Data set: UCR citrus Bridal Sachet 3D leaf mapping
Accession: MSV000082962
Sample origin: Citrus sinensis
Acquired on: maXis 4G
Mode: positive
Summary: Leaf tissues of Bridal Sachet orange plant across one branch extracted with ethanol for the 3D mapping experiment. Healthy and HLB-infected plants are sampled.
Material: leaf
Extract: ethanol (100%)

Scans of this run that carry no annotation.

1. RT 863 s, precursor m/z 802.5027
(802.5012, 1000);(311.2951, 359);(798.6415, 134);(799.6460, 110);(798.5530, 109);(312.2997, 106);(233.1891, 80);(375.2041, 67);(567.3008, 59);(669.4160, 59)

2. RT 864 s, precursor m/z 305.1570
(305.1549, 1000);(303.1393, 127)

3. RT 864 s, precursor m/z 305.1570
(305.1564, 1000);(91.0590, 101);(97.0636, 52);(146.1048, 36);(200.8632, 24);(212.2397, 24);(303.1404, 24)

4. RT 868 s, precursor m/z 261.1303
(261.1333, 1000);(259.1061, 67)

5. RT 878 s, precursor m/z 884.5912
(884.5995, 1000);(233.1911, 254);(133.0866, 198);(277.2216, 172);(867.5826, 154);(868.5648, 76);(131.0904, 74);(800.5579, 72);(165.0910, 70);(271.1486, 65)

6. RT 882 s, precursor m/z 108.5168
(96.0082, 1000);(87.0018, 907);(97.9488, 185);(77.9993, 172);(107.0161, 93)

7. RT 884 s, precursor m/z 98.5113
(96.0084, 1000);(87.0034, 757);(96.9997, 130);(77.9971, 79)

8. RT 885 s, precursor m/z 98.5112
(87.0031, 1000);(96.0076, 639);(97.0080, 302);(95.0094, 125);(78.9876, 59);(86.9692, 55)

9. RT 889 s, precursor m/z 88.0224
(77.9995, 1000);(86.0047, 711);(86.0855, 400)

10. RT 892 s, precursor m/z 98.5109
(96.0092, 1000);(87.0036, 947);(86.0058, 108);(97.0081, 76);(90.9471, 51);(88.0237, 45);(95.0129, 45);(88.0040, 43)

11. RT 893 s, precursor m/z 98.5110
(87.0028, 1000);(96.0090, 567);(90.9459, 134);(89.0046, 42)

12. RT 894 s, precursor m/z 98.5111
(87.0034, 1000);(96.0086, 716);(86.0055, 96);(90.0002, 49);(95.0135, 49)

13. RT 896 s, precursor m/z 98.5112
(87.0028, 1000);(96.0085, 963);(77.9997, 124);(96.1100, 74);(88.0263, 71)

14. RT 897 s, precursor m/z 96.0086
(87.0036, 1000);(96.0084, 223);(86.0059, 89);(77.9980, 76);(90.9466, 56);(78.9953, 42)

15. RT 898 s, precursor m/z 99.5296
(87.0033, 1000);(96.0084, 370);(78.0013, 123);(90.9474, 108);(92.9573, 74);(86.0077, 61);(88.0218, 55);(97.0088, 55);(97.9313, 55);(78.0712, 51)

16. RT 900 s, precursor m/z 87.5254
(86.0056, 1000);(77.9974, 985);(79.0164, 431);(82.9958, 431);(78.9948, 354)
